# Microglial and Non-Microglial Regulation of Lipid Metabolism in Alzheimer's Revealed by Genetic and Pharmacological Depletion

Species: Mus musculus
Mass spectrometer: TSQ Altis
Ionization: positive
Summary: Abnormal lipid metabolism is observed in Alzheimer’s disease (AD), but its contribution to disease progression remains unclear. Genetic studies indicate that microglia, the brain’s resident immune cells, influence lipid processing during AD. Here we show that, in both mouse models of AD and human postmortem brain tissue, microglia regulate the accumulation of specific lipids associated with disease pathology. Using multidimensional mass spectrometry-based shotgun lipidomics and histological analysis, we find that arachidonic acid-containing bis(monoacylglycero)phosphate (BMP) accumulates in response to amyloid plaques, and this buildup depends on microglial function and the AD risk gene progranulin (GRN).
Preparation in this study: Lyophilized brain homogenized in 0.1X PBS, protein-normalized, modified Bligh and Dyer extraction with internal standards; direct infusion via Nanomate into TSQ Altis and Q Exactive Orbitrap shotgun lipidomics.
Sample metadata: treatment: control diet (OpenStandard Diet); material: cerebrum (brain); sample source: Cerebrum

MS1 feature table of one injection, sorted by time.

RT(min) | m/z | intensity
12.68 | 949.1 | 3.0e5
12.69 | 874.4 | 2.9e5
12.73 | 630.5 | 3.0e5
12.73 | 943.6 | 2.9e5
12.73 | 881.1 | 2.8e5
12.74 | 651.3 | 4.4e5
12.74 | 689.5 | 3.0e5
12.76 | 896.1 | 3.3e5
12.78 | 989.7 | 3.2e5
12.78 | 615.9 | 3.0e5
12.79 | 653.2 | 5.8e5
12.79 | 824.2 | 3.9e5
12.79 | 968.7 | 3.0e5
12.81 | 751.8 | 5.4e5
12.83 | 629.9 | 3.3e5
12.83 | 904.8 | 3.1e5
12.84 | 944.0 | 2.9e5
12.86 | 750.9 | 6.4e5
12.86 | 595.7 | 2.8e5
12.88 | 601.9 | 2.8e5
